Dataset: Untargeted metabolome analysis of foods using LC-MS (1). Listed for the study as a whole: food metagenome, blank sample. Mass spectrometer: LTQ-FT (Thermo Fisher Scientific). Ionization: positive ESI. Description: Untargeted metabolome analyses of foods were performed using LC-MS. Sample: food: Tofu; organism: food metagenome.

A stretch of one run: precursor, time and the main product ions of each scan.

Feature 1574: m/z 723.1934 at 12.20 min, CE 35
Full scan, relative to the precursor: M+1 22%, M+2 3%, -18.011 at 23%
mass=381.227;height=761, mass=390.764;height=1000,
mass=397.088;height=769, mass=452.676;height=592,
mass=498.906;height=866

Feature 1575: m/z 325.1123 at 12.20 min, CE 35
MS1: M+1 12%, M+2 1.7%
mass=126.946;height=24, mass=144.921;height=95,
mass=212.202;height=25, mass=246.928;height=32,
mass=252.982;height=38, mass=258.108;height=42,
mass=258.848;height=98, mass=268.140;height=1000,
mass=269.108;height=230, mass=271.013;height=196,
mass=289.055;height=635, mass=307.128;height=80

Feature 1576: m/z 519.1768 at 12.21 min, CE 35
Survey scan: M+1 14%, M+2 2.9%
mass=177.059;height=1000, mass=194.947;height=55,
mass=338.336;height=26, mass=356.838;height=161,
mass=381.200;height=29, mass=402.707;height=44,
mass=459.485;height=21, mass=500.889;height=20

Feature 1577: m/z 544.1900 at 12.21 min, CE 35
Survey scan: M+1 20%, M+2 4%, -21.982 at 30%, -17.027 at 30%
mass=201.996;height=499, mass=363.092;height=174,
mass=381.128;height=1000, mass=382.105;height=381

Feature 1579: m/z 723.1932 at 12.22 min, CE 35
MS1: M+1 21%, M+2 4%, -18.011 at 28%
mass=723.617;height=1000

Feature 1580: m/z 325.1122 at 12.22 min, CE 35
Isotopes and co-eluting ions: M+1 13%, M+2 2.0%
mass=144.870;height=63, mass=212.182;height=28,
mass=247.082;height=29, mass=252.988;height=27,
mass=258.804;height=54, mass=268.142;height=1000,
mass=269.234;height=222, mass=271.042;height=205,
mass=288.924;height=551, mass=306.967;height=36

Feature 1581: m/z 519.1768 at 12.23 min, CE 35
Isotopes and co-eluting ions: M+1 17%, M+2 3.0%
mass=148.028;height=29, mass=176.961;height=1000,
mass=259.021;height=61, mass=281.184;height=56,
mass=356.011;height=32, mass=356.830;height=109,
mass=503.439;height=52

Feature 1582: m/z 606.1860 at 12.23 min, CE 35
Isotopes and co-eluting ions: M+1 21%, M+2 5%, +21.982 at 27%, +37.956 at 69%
mass=200.116;height=67, mass=200.902;height=51,
mass=246.135;height=104, mass=262.950;height=197,
mass=263.990;height=1000, mass=354.142;height=191,
mass=402.475;height=44, mass=435.289;height=165,
mass=443.896;height=51, mass=476.334;height=124,
mass=489.776;height=65, mass=587.267;height=63,
mass=588.519;height=32

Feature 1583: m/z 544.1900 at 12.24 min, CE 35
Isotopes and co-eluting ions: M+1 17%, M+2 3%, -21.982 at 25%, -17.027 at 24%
mass=202.034;height=243, mass=363.046;height=130,
mass=364.136;height=21, mass=372.862;height=20,
mass=381.090;height=1000, mass=382.254;height=332,
mass=526.331;height=30

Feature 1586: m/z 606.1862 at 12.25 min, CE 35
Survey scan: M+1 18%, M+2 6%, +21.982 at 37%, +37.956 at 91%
mass=200.075;height=92, mass=228.056;height=48,
mass=234.184;height=28, mass=246.226;height=91,
mass=263.134;height=296, mass=264.111;height=1000,
mass=273.072;height=28, mass=413.328;height=27,
mass=435.165;height=291, mass=444.209;height=65,
mass=458.307;height=50, mass=546.492;height=21,
mass=588.122;height=115, mass=588.981;height=39

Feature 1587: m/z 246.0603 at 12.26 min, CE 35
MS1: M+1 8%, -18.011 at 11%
mass=173.942;height=1000, mass=210.047;height=37,
mass=227.963;height=348

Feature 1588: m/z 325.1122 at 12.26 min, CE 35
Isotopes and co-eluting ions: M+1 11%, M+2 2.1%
mass=144.952;height=22, mass=162.866;height=38,
mass=212.128;height=35, mass=258.849;height=32,
mass=268.111;height=1000, mass=269.193;height=187,
mass=271.046;height=24, mass=288.313;height=36,
mass=289.037;height=167

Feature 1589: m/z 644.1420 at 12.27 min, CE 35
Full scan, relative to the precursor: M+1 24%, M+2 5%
mass=286.153;height=117, mass=300.075;height=38,
mass=301.143;height=91, mass=302.028;height=39,
mass=335.332;height=54, mass=358.260;height=125,
mass=370.054;height=61, mass=381.191;height=373,
mass=482.284;height=259, mass=529.255;height=143,
mass=551.150;height=83, mass=566.103;height=142,
mass=583.581;height=65, mass=584.267;height=1000

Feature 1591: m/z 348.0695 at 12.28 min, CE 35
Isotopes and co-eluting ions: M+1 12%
mass=118.910;height=68, mass=135.915;height=1000

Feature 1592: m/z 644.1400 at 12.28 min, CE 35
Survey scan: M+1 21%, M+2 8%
mass=277.298;height=25, mass=316.823;height=113,
mass=381.100;height=434, mass=446.025;height=78,
mass=515.496;height=106, mass=553.937;height=41,
mass=566.548;height=83, mass=567.907;height=60,
mass=584.233;height=1000, mass=625.564;height=34,
mass=628.248;height=35

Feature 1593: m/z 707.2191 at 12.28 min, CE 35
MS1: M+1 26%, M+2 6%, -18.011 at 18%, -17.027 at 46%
mass=535.724;height=29, mass=543.283;height=434,
mass=544.236;height=1000, mass=545.257;height=801

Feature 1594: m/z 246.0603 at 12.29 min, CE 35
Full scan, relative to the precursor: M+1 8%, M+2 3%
mass=173.953;height=1000, mass=209.904;height=31,
mass=228.068;height=342

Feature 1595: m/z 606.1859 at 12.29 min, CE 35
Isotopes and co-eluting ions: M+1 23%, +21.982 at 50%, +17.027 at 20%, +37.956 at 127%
mass=199.952;height=183, mass=221.867;height=28,
mass=246.133;height=62, mass=263.212;height=259,
mass=264.120;height=1000, mass=341.994;height=48,
mass=354.334;height=122, mass=358.885;height=60,
mass=435.159;height=75, mass=441.291;height=64,
mass=444.044;height=280, mass=454.026;height=45,
mass=472.800;height=135, mass=588.402;height=60

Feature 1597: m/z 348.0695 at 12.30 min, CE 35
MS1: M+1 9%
mass=119.054;height=37, mass=135.968;height=1000

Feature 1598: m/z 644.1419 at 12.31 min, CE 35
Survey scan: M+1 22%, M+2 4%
mass=319.007;height=54, mass=358.141;height=92,
mass=379.349;height=212, mass=381.150;height=592,
mass=390.057;height=79, mass=464.441;height=104,
mass=514.118;height=41, mass=517.785;height=52,
mass=528.284;height=63, mass=529.464;height=40,
mass=566.082;height=40, mass=584.205;height=1000,
mass=589.483;height=84, mass=626.743;height=212

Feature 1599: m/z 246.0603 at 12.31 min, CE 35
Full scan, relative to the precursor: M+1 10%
mass=173.964;height=1000, mass=210.009;height=28,
mass=227.994;height=343

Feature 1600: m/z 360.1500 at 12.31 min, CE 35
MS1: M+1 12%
mass=259.052;height=44, mass=276.858;height=54,
mass=286.173;height=32, mass=288.962;height=147,
mass=306.702;height=91, mass=323.296;height=24,
mass=324.331;height=185, mass=325.024;height=1000,
mass=342.042;height=75, mass=342.921;height=546

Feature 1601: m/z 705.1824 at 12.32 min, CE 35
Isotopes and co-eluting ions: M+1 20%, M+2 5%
mass=543.223;height=1000

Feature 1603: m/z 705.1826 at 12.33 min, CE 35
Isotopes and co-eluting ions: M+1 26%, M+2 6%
mass=543.147;height=1000

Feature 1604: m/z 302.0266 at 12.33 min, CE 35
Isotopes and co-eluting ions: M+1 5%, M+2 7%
mass=112.860;height=151, mass=170.126;height=385,
mass=195.973;height=90, mass=231.224;height=204,
mass=254.937;height=243, mass=266.148;height=214,
mass=283.002;height=185, mass=284.104;height=1000

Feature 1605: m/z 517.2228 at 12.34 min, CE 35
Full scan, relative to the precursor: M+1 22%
mass=175.143;height=662, mass=187.232;height=101,
mass=264.170;height=119, mass=265.016;height=136,
mass=304.080;height=110, mass=345.716;height=488,
mass=355.246;height=105, mass=381.122;height=1000,
mass=436.040;height=248, mass=456.057;height=139,
mass=456.864;height=83, mass=463.134;height=148,
mass=468.175;height=172, mass=498.928;height=234

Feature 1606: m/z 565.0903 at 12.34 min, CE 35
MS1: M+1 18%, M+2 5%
mass=302.125;height=1000, mass=436.292;height=30,
mass=465.347;height=28, mass=475.113;height=22,
mass=505.179;height=144, mass=548.137;height=24

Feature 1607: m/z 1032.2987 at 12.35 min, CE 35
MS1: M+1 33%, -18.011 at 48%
mass=368.753;height=338, mass=396.464;height=330,
mass=580.535;height=1000, mass=801.006;height=857

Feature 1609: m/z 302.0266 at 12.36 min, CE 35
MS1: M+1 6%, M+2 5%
mass=143.171;height=44, mass=149.918;height=29,
mass=169.952;height=175, mass=172.223;height=39,
mass=212.141;height=89, mass=221.145;height=80,
mass=242.084;height=52, mass=265.923;height=63,
mass=283.327;height=195, mass=284.094;height=1000,
mass=293.106;height=96

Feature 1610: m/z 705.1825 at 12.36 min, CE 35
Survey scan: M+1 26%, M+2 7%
mass=543.280;height=1000

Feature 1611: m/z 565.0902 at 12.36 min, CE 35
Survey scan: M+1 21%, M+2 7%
mass=221.879;height=43, mass=302.076;height=1000,
mass=505.058;height=193, mass=528.451;height=21

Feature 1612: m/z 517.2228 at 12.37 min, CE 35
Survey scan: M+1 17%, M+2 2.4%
mass=175.052;height=615, mass=299.254;height=83,
mass=345.736;height=102, mass=346.663;height=289,
mass=355.414;height=258, mass=356.047;height=102,
mass=381.225;height=274, mass=383.349;height=42,
mass=400.169;height=45, mass=412.114;height=149,
mass=424.229;height=89, mass=432.257;height=143,
mass=435.864;height=1000, mass=439.040;height=178

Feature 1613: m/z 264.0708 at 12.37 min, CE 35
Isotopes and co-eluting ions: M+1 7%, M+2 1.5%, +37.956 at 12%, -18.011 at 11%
mass=174.080;height=27, mass=175.016;height=38,
mass=200.248;height=32, mass=200.952;height=119,
mass=210.939;height=23, mass=228.009;height=26,
mass=229.020;height=126, mass=246.982;height=1000,
mass=256.019;height=23

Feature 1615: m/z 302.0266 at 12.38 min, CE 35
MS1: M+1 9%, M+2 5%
mass=140.873;height=261, mass=169.983;height=1000,
mass=172.059;height=366, mass=226.276;height=189,
mass=239.223;height=298, mass=259.032;height=284,
mass=260.821;height=366, mass=284.226;height=486

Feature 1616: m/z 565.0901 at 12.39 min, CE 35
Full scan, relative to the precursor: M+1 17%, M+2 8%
mass=302.037;height=1000, mass=334.408;height=26,
mass=505.074;height=187

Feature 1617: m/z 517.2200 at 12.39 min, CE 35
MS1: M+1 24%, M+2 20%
mass=175.067;height=1000, mass=342.004;height=139,
mass=345.912;height=267, mass=381.079;height=396,
mass=400.742;height=116, mass=435.676;height=311,
mass=456.091;height=126, mass=456.760;height=91

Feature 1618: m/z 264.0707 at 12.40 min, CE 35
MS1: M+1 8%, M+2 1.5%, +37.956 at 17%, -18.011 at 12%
mass=201.070;height=97, mass=211.048;height=40,
mass=229.019;height=243, mass=247.027;height=1000

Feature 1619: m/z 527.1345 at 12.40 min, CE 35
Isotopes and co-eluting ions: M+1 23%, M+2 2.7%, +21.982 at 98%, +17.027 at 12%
mass=263.981;height=40, mass=347.035;height=47,
mass=365.145;height=1000, mass=449.021;height=33,
mass=467.441;height=29, mass=509.248;height=61

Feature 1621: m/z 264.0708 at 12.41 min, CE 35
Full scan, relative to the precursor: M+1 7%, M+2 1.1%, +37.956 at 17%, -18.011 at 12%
mass=201.061;height=104, mass=219.133;height=39,
mass=229.014;height=248, mass=247.020;height=1000,
mass=255.835;height=36

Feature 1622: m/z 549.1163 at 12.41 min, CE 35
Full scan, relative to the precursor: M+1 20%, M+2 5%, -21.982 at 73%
mass=267.999;height=39, mass=286.178;height=1000,
mass=471.156;height=53, mass=489.115;height=169

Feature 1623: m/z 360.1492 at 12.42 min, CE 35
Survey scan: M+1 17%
mass=162.948;height=40, mass=197.836;height=34,
mass=258.815;height=31, mass=276.807;height=22,
mass=288.894;height=152, mass=306.303;height=53,
mass=306.992;height=86, mass=324.782;height=1000,
mass=342.239;height=143, mass=342.972;height=674

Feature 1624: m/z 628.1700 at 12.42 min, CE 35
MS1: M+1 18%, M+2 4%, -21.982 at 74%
mass=285.810;height=49, mass=365.224;height=250,
mass=387.951;height=38, mass=405.795;height=25,
mass=464.167;height=22, mass=508.221;height=122,
mass=538.189;height=157, mass=550.222;height=250,
mass=568.026;height=1000

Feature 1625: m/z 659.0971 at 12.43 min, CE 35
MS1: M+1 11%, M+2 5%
mass=265.165;height=34, mass=271.118;height=30,
mass=329.747;height=35, mass=361.207;height=141,
mass=377.016;height=125, mass=400.978;height=114,
mass=412.730;height=50, mass=419.093;height=121,
mass=448.813;height=35, mass=460.979;height=65,
mass=479.020;height=610, mass=496.955;height=1000,
mass=569.923;height=35, mass=598.907;height=121

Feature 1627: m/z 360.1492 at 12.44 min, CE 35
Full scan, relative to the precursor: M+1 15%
mass=162.843;height=33, mass=179.934;height=32,
mass=198.167;height=32, mass=258.890;height=46,
mass=289.001;height=128, mass=306.378;height=58,
mass=307.014;height=86, mass=324.777;height=1000,
mass=342.802;height=773

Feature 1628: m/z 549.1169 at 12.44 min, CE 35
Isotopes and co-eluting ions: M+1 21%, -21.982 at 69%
mass=268.091;height=48, mass=286.070;height=1000,
mass=471.101;height=53, mass=489.109;height=202

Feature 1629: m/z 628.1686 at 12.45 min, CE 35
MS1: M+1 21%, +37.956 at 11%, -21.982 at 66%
mass=204.196;height=21, mass=302.983;height=22,
mass=365.165;height=229, mass=466.125;height=36,
mass=508.073;height=140, mass=538.250;height=214,
mass=550.311;height=241, mass=568.147;height=1000,
mass=610.271;height=34

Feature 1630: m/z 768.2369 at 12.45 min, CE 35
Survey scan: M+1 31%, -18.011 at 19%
mass=264.260;height=151, mass=425.068;height=634,
mass=427.440;height=772, mass=526.512;height=1000,
mass=609.480;height=227, mass=647.725;height=729,
mass=702.247;height=379, mass=732.402;height=411

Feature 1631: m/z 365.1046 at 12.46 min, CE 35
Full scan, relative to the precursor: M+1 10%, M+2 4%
mass=184.962;height=698, mass=203.058;height=1000

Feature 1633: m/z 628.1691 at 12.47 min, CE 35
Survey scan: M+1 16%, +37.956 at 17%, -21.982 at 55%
mass=264.190;height=20, mass=286.126;height=41,
mass=358.127;height=46, mass=365.185;height=248,
mass=425.012;height=21, mass=508.125;height=261,
mass=523.436;height=24, mass=537.934;height=116,
mass=538.570;height=30, mass=539.537;height=28,
mass=550.186;height=314, mass=568.120;height=1000,
mass=610.094;height=26

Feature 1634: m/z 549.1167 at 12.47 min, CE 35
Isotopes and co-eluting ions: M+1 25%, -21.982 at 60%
mass=268.047;height=42, mass=286.139;height=1000,
mass=471.140;height=52, mass=489.120;height=189

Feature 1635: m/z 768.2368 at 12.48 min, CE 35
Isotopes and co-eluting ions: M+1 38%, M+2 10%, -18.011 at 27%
mass=264.012;height=1000, mass=305.238;height=231,
mass=355.842;height=64, mass=466.684;height=287,
mass=498.063;height=118, mass=531.303;height=83,
mass=587.668;height=225, mass=615.818;height=75,
mass=677.990;height=90, mass=749.426;height=401

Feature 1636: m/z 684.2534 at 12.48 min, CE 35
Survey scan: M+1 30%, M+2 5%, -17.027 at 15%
mass=282.088;height=104, mass=324.901;height=124,
mass=340.036;height=121, mass=340.925;height=108,
mass=342.040;height=1000, mass=383.133;height=65,
mass=481.387;height=43, mass=486.904;height=242,
mass=504.335;height=182, mass=505.113;height=125,
mass=513.080;height=60, mass=523.287;height=53,
mass=624.179;height=94, mass=666.138;height=52

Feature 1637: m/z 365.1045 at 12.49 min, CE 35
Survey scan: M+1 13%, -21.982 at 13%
mass=185.008;height=589, mass=202.995;height=1000,
mass=346.079;height=22

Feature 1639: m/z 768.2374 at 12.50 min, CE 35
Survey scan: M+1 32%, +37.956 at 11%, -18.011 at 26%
mass=426.065;height=889, mass=505.125;height=1000,
mass=692.341;height=389, mass=708.351;height=294

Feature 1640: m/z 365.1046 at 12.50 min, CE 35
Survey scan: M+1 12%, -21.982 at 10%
mass=185.017;height=874, mass=203.128;height=1000

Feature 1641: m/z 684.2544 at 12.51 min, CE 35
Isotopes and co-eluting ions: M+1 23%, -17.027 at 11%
mass=279.991;height=23, mass=282.008;height=41,
mass=289.001;height=24, mass=324.893;height=93,
mass=340.097;height=106, mass=342.030;height=1000,
mass=342.773;height=54, mass=411.728;height=45,
mass=479.732;height=34, mass=486.952;height=189,
mass=504.937;height=220, mass=552.444;height=30,
mass=623.967;height=41, mass=666.079;height=33

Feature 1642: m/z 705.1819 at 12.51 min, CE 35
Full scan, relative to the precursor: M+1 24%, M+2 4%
mass=543.164;height=1000, mass=544.289;height=235

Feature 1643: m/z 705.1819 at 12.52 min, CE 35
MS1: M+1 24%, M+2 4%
mass=543.198;height=402, mass=544.239;height=1000,
mass=545.295;height=893

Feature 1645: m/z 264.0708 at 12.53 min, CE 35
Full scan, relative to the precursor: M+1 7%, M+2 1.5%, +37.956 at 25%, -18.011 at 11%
mass=200.098;height=33, mass=209.911;height=99,
mass=215.953;height=31, mass=227.981;height=341,
mass=246.061;height=1000

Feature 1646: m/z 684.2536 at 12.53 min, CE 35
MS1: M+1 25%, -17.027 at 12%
mass=222.077;height=111, mass=281.958;height=87,
mass=325.008;height=85, mass=340.117;height=158,
mass=341.175;height=79, mass=341.956;height=1000,
mass=342.705;height=208, mass=486.113;height=80,
mass=486.865;height=368, mass=504.862;height=739,
mass=522.355;height=99, mass=523.087;height=67,
mass=602.997;height=127, mass=653.959;height=121

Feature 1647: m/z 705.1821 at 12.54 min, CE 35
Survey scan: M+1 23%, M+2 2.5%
mass=526.307;height=27, mass=543.183;height=424,
mass=544.205;height=1000, mass=545.165;height=917

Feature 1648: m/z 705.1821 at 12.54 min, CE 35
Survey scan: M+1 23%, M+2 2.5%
mass=543.193;height=1000, mass=544.281;height=200

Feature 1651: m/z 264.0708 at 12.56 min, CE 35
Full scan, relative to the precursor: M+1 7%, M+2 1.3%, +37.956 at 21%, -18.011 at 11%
mass=200.115;height=32, mass=209.995;height=84,
mass=215.994;height=30, mass=227.977;height=305,
mass=245.983;height=1000

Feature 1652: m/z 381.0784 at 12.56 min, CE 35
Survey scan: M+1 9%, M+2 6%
mass=174.861;height=30, mass=200.954;height=1000,
mass=215.072;height=33, mass=216.131;height=152,
mass=219.017;height=793, mass=239.799;height=73,
mass=252.101;height=54, mass=309.217;height=86,
mass=337.319;height=93, mass=345.150;height=177,
mass=362.244;height=76, mass=363.310;height=172,
mass=374.722;height=131

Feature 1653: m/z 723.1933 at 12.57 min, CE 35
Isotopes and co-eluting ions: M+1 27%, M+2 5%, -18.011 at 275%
mass=245.027;height=232, mass=264.241;height=167,
mass=277.161;height=237, mass=379.817;height=167,
mass=430.982;height=231, mass=524.675;height=732,
mass=551.640;height=416, mass=560.016;height=736,
mass=560.918;height=466, mass=573.332;height=424,
mass=601.637;height=332, mass=662.839;height=275,
mass=704.605;height=1000, mass=706.387;height=611

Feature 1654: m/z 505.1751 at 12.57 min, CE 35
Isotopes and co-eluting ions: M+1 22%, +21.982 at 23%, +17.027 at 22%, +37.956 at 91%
mass=226.080;height=79, mass=230.049;height=32,
mass=286.086;height=50, mass=288.784;height=75,
mass=290.239;height=43, mass=324.923;height=889,
mass=330.379;height=33, mass=342.849;height=420,
mass=384.830;height=94, mass=390.180;height=30,
mass=415.056;height=213, mass=486.932;height=1000,
mass=489.893;height=72, mass=495.310;height=106

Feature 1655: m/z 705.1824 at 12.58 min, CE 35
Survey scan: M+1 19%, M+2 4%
mass=543.222;height=1000, mass=544.261;height=227

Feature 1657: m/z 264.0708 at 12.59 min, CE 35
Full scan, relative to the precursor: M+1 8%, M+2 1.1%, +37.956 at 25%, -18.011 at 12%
mass=200.028;height=29, mass=210.001;height=80,
mass=216.021;height=24, mass=227.933;height=403,
mass=245.948;height=1000

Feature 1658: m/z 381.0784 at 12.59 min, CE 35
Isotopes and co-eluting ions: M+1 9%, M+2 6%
mass=185.975;height=34, mass=201.022;height=1000,
mass=219.024;height=751, mass=235.121;height=30,
mass=274.207;height=38, mass=283.764;height=75,
mass=302.125;height=64, mass=317.065;height=44,
mass=343.773;height=31, mass=344.832;height=51,
mass=362.040;height=51, mass=363.114;height=80,
mass=371.738;height=59

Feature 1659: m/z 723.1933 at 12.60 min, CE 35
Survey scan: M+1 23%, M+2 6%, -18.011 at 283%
mass=272.039;height=288, mass=349.057;height=426,
mass=365.131;height=95, mass=440.960;height=142,
mass=484.106;height=201, mass=500.857;height=99,
mass=520.267;height=172, mass=571.060;height=81,
mass=679.252;height=158, mass=685.139;height=1000,
mass=691.825;height=182

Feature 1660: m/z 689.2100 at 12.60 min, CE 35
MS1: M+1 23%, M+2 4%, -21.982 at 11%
mass=527.303;height=1000

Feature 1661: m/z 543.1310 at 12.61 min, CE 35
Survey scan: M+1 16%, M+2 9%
mass=381.123;height=1000, mass=395.184;height=23,
mass=413.199;height=160, mass=414.277;height=44,
mass=524.233;height=62, mass=525.206;height=20

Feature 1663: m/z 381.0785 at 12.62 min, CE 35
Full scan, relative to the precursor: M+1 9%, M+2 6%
mass=158.116;height=42, mass=201.015;height=750,
mass=219.003;height=1000, mass=235.079;height=45,
mass=244.080;height=25, mass=256.041;height=23,
mass=264.328;height=69, mass=315.052;height=25,
mass=345.116;height=41, mass=360.071;height=53,
mass=363.195;height=28

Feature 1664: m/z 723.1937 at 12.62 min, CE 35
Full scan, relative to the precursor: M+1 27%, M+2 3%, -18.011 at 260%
mass=340.148;height=165, mass=460.096;height=196,
mass=486.145;height=191, mass=499.105;height=414,
mass=500.222;height=186, mass=500.852;height=518,
mass=521.109;height=174, mass=543.065;height=224,
mass=559.721;height=255, mass=561.051;height=414,
mass=582.862;height=238, mass=604.185;height=186,
mass=656.980;height=378, mass=714.244;height=1000

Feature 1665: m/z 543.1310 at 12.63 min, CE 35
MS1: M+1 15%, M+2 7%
mass=381.186;height=1000, mass=395.140;height=27,
mass=413.169;height=78, mass=525.091;height=50

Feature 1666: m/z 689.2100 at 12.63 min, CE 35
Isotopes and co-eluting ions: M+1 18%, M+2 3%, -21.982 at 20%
mass=527.235;height=1000

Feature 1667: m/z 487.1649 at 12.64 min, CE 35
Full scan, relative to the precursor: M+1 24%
mass=162.962;height=215, mass=270.982;height=48,
mass=274.255;height=34, mass=288.788;height=66,
mass=307.040;height=36, mass=315.285;height=77,
mass=324.993;height=1000, mass=354.253;height=63,
mass=355.215;height=151, mass=397.072;height=67,
mass=444.750;height=54, mass=445.697;height=40,
mass=451.286;height=48, mass=469.154;height=103

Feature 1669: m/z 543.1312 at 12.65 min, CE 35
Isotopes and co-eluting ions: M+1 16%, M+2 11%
mass=370.403;height=22, mass=381.249;height=1000,
mass=413.239;height=97, mass=414.143;height=26,
mass=524.272;height=27

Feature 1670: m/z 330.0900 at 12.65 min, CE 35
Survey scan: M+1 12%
mass=109.985;height=93, mass=155.972;height=820,
mass=167.989;height=52, mass=284.195;height=313,
mass=293.993;height=23, mass=312.096;height=1000

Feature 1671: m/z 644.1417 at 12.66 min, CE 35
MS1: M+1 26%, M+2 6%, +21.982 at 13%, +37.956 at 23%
mass=371.899;height=228, mass=381.234;height=322,
mass=392.211;height=123, mass=464.125;height=94,
mass=482.234;height=113, mass=514.268;height=343,
mass=515.183;height=196, mass=524.068;height=236,
mass=554.012;height=171, mass=566.091;height=876,
mass=584.086;height=1000, mass=584.720;height=152,
mass=626.408;height=70, mass=634.978;height=145

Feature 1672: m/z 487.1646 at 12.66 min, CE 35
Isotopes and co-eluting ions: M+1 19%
mass=162.915;height=274, mass=271.068;height=32,
mass=288.273;height=36, mass=288.934;height=32,
mass=306.814;height=53, mass=324.863;height=1000,
mass=355.013;height=258, mass=355.708;height=45,
mass=358.264;height=39, mass=390.002;height=41,
mass=396.854;height=143, mass=405.477;height=31,
mass=423.991;height=59, mass=450.768;height=54

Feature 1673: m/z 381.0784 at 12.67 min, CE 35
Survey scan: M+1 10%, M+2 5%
mass=200.820;height=739, mass=202.045;height=865,
mass=219.021;height=1000, mass=219.968;height=778,
mass=227.917;height=91, mass=249.218;height=71,
mass=302.205;height=156, mass=322.296;height=111,
mass=336.150;height=172, mass=337.259;height=79,
mass=352.350;height=54, mass=363.125;height=78,
mass=364.302;height=272, mass=373.084;height=83

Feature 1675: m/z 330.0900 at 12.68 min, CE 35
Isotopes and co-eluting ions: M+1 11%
mass=110.006;height=116, mass=156.075;height=801,
mass=167.994;height=35, mass=284.129;height=353,
mass=294.211;height=48, mass=312.092;height=1000

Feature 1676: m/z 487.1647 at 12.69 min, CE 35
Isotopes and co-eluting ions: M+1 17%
mass=162.986;height=386, mass=183.877;height=24,
mass=258.867;height=26, mass=270.918;height=54,
mass=289.247;height=64, mass=306.898;height=169,
mass=314.951;height=111, mass=315.668;height=46,
mass=325.036;height=1000, mass=355.267;height=155,
mass=397.146;height=133, mass=427.898;height=65,
mass=441.075;height=40, mass=469.368;height=53

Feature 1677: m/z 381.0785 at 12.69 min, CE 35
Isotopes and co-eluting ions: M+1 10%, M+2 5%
mass=156.083;height=86, mass=200.965;height=769,
mass=202.132;height=511, mass=219.006;height=1000,
mass=219.983;height=397, mass=249.310;height=58,
mass=252.962;height=97, mass=261.999;height=76,
mass=291.957;height=85, mass=333.898;height=135,
mass=346.224;height=119, mass=364.119;height=293,
mass=365.317;height=66, mass=373.289;height=73

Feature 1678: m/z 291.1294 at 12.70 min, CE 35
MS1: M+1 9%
mass=157.042;height=21, mass=158.009;height=23,
mass=175.121;height=1000, mass=231.206;height=27,
mass=256.091;height=41, mass=273.174;height=52,
mass=274.117;height=37, mass=282.100;height=32

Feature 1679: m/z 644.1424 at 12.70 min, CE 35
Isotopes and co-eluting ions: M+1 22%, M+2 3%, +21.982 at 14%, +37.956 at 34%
mass=404.247;height=96, mass=420.232;height=133,
mass=464.189;height=353, mass=487.931;height=120,
mass=493.832;height=113, mass=514.316;height=680,
mass=515.227;height=163, mass=523.749;height=171,
mass=524.357;height=308, mass=554.245;height=342,
mass=566.144;height=452, mass=584.250;height=1000,
mass=625.527;height=92, mass=627.525;height=110

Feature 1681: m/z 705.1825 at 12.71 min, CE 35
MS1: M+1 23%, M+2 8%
mass=543.277;height=1000

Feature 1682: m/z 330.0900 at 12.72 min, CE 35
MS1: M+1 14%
mass=109.899;height=116, mass=155.976;height=853,
mass=284.169;height=345, mass=294.044;height=27,
mass=312.159;height=1000

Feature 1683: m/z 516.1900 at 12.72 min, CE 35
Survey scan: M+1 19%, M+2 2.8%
mass=174.006;height=1000, mass=264.100;height=132,
mass=345.293;height=397, mass=353.950;height=133,
mass=426.166;height=21, mass=434.209;height=40,
mass=435.299;height=212, mass=438.172;height=20,
mass=455.726;height=25, mass=470.026;height=22,
mass=483.894;height=39, mass=496.292;height=28,
mass=498.082;height=55

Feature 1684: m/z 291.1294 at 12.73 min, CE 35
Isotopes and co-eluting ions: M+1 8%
mass=157.093;height=21, mass=158.093;height=22,
mass=175.045;height=1000, mass=231.071;height=34,
mass=238.092;height=26, mass=256.061;height=51,
mass=273.070;height=43, mass=274.142;height=37,
mass=281.952;height=20
